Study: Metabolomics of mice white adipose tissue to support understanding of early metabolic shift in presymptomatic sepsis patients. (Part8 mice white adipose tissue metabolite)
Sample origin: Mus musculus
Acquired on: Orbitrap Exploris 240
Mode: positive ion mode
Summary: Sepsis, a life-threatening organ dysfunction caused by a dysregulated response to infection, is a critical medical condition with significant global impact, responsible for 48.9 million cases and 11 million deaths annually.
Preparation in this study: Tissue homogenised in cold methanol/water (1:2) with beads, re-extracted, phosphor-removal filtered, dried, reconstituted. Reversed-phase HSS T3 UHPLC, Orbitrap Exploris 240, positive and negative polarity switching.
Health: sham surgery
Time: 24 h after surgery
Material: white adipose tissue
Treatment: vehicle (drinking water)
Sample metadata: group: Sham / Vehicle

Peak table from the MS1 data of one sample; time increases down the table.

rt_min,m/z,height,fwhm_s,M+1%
6.84,146.081,1.1e5,11,-
6.84,97.101,9.2e4,3,-
6.85,301.152,7.4e5,3,-
6.85,387.260,6.8e5,3,-
6.85,232.154,3.6e5,3,-
6.85,153.091,3.3e5,5,-
6.85,409.242,3.2e5,3,-
6.85,211.133,2.3e5,4,-
6.85,123.080,1.6e5,17,-
6.85,284.207,1.6e5,3,-
6.85,633.358,1.5e5,3,-
6.85,446.296,1.2e5,4,-
6.85,111.080,1.0e5,5,-
6.85,308.900,1.0e5,10,-
6.86,500.356,7.7e5,3,-
6.86,141.091,2.2e5,4,-
6.86,752.380,2.1e5,3,-
6.86,186.149,1.8e5,3,-
6.86,154.123,1.7e5,3,-
6.86,850.447,1.7e5,3,-
6.86,430.266,1.6e5,3,-
6.86,102.128,8.7e4,5,-
6.87,194.115,8.3e5,4,-
6.87,173.117,6.0e5,4,-
6.87,109.101,5.1e5,7,-
6.87,350.207,3.7e5,2,-
6.87,741.400,3.4e5,4,108
6.87,372.189,2.3e5,3,-
6.88,326.709,5.0e5,3,-
6.88,164.984,1.2e5,37,-
6.89,364.224,7.2e5,3,-
6.89,761.089,5.4e5,3,102
6.89,373.245,4.2e5,4,-
6.90,680.759,5.5e5,5,-
6.90,571.319,5.4e5,3,-
6.90,660.158,5.3e5,5,-
6.90,95.085,4.0e5,7,-
6.90,680.661,3.5e5,4,-
6.92,548.647,9.6e5,3,93
6.92,792.426,7.6e5,3,-
6.92,660.219,5.8e5,3,-
6.92,668.435,4.8e5,7,-
6.92,702.718,4.5e5,4,-
6.92,660.250,4.3e5,8,-
6.92,690.129,4.0e5,5,-
6.92,631.671,3.7e5,3,-
6.92,680.789,3.6e5,5,-
6.92,725.940,3.3e5,7,-
6.93,318.181,9.4e5,3,-
6.93,713.032,8.3e5,5,-
6.93,702.684,7.0e5,3,-
6.93,146.117,5.7e5,3,-
6.93,682.565,3.7e5,4,-
6.94,689.388,6.5e5,4,-
6.94,702.750,5.7e5,5,-
6.94,737.584,4.3e5,4,-
6.94,702.586,4.1e5,5,-
6.94,713.228,3.9e5,5,-
6.94,715.395,3.2e5,4,-
6.95,379.249,8.3e5,2,-
6.95,408.251,6.2e5,3,-
6.95,435.260,4.8e5,3,-
6.95,719.424,4.5e5,3,-
6.95,227.175,4.2e5,3,-
6.95,712.503,4.0e5,4,-
6.95,87.044,2.8e5,8,-
6.96,498.804,5.6e5,4,51
6.96,294.179,4.3e5,3,-
6.97,797.452,5.4e5,3,-
6.97,231.135,4.5e5,4,-
6.97,115.075,3.4e5,8,-
6.97,415.292,3.1e5,6,-
6.98,401.262,7.3e5,3,-
6.98,643.385,3.4e5,3,-
6.98,346.234,1.8e5,4,-
6.99,765.017,1.0e6,3,-
6.99,767.628,9.5e5,3,-
6.99,709.304,6.2e5,3,-
6.99,901.566,5.4e5,3,-
6.99,829.017,4.8e5,3,-
6.99,903.925,3.6e5,3,-
6.99,661.884,2.7e5,3,-
6.99,158.027,2.3e5,26,-
6.99,679.121,2.2e5,5,-
6.99,203.086,2.0e5,7,-
6.99,281.196,1.9e5,5,-
6.99,111.092,1.9e5,19,-
7.00,765.092,1.0e6,3,-
7.00,901.657,9.8e5,3,-
7.00,767.397,9.8e5,3,-
7.00,831.262,9.4e5,3,-
7.00,826.521,9.3e5,3,-
7.00,767.550,8.6e5,3,-
7.00,764.940,8.5e5,3,-
7.00,767.705,8.4e5,3,-
7.00,765.171,7.9e5,3,-
7.00,828.683,7.7e5,3,-
7.00,763.022,7.7e5,3,-
7.00,708.660,7.6e5,3,132
7.00,828.599,7.4e5,3,-
7.00,765.247,7.2e5,3,41
7.00,831.178,7.1e5,3,110
7.00,767.858,6.8e5,2,-
7.00,767.316,6.7e5,3,-
7.00,828.766,6.7e5,3,-
7.00,831.680,6.6e5,3,-
7.00,764.862,6.4e5,3,-
7.00,366.237,6.0e5,5,-
7.00,906.738,6.0e5,3,-
7.00,904.017,6.0e5,2,-
7.00,710.587,5.7e5,4,-
7.00,831.595,5.6e5,3,-
7.00,763.859,5.5e5,7,-
7.00,767.780,5.5e5,3,-
7.00,902.473,5.3e5,3,-
7.00,831.095,5.2e5,3,147
7.00,828.934,5.2e5,4,-
7.00,710.518,5.1e5,3,-
7.00,906.828,4.5e5,3,-
7.00,903.743,4.4e5,3,-
7.00,661.683,4.3e5,2,-
7.00,906.921,4.1e5,2,-
7.00,712.797,3.9e5,7,-
7.00,712.580,3.5e5,3,-
7.00,767.935,3.4e5,3,-
7.00,907.013,3.2e5,3,-
7.00,708.590,3.2e5,5,-
7.00,903.836,2.7e5,3,-
7.00,769.165,2.5e5,3,-
7.00,829.102,2.3e5,3,-
7.00,661.822,2.2e5,3,-
7.00,768.427,2.1e5,5,-
7.00,903.653,2.1e5,3,-
7.02,423.275,9.7e5,3,-
7.02,227.212,6.9e5,2,-
7.02,299.110,6.9e5,3,-
7.02,376.225,6.0e5,5,-
7.02,828.516,6.0e5,5,135
7.02,277.128,4.7e5,3,-
7.02,197.079,3.6e5,3,-
7.02,399.261,3.0e5,3,-
7.02,195.099,2.7e5,3,-
7.02,88.968,1.9e5,18,-
7.02,786.388,1.6e5,4,-
7.03,390.740,7.7e5,3,-
7.03,474.291,3.7e5,2,-
7.03,116.107,2.3e5,3,-
7.03,97.065,1.3e5,16,-
7.04,445.288,9.0e5,3,44
7.04,768.088,3.1e5,4,-
7.04,212.176,2.8e5,2,-
7.04,167.091,1.6e5,17,-
7.04,99.044,1.5e5,11,-
7.04,249.170,1.4e5,3,-
7.04,231.159,1.4e5,3,-
7.04,245.100,1.0e5,14,-
7.05,630.100,6.6e5,3,-
7.05,725.078,5.2e5,3,92
7.05,629.849,5.0e5,3,88
7.05,111.117,3.4e5,2,-
7.05,839.798,2.9e5,3,101
7.05,213.110,2.7e5,3,-
7.05,69.070,2.6e5,3,-
7.05,630.602,2.2e5,3,-
7.05,591.100,2.0e5,3,-
7.05,123.080,1.7e5,18,-
7.05,588.334,1.6e5,3,-
7.06,203.121,5.9e5,3,-
7.06,364.234,4.7e5,3,-
7.06,512.345,3.3e5,3,-
7.06,709.373,3.3e5,6,-
7.06,141.091,2.8e5,8,-
7.06,158.118,2.1e5,4,-
7.06,225.110,1.3e5,4,-
7.06,221.138,1.1e5,3,-
7.07,467.302,8.2e5,3,52
7.07,325.222,7.1e5,5,16
7.07,409.242,5.7e5,3,-
7.07,453.344,3.8e5,3,-
7.07,400.221,2.5e5,3,-
7.07,347.204,1.7e5,4,-
7.07,72.081,1.4e5,15,-
7.07,201.112,1.3e5,5,-
7.08,165.091,1.8e5,16,-
7.08,342.250,1.1e5,5,-
7.09,489.315,7.2e5,3,48
7.09,770.426,4.8e5,3,-
7.09,770.700,3.8e5,4,-
7.09,845.967,3.7e5,4,-
7.09,846.067,3.4e5,5,-
7.09,769.243,3.4e5,5,65
7.09,605.363,3.0e5,3,-
7.09,739.922,2.5e5,3,-
7.09,768.970,2.0e5,3,-
7.09,769.515,1.8e5,4,-
7.09,770.881,1.8e5,3,-
7.09,143.107,1.8e5,9,-
7.09,706.642,1.5e5,5,-
7.09,770.970,1.0e5,4,-
7.11,281.184,5.7e5,4,-
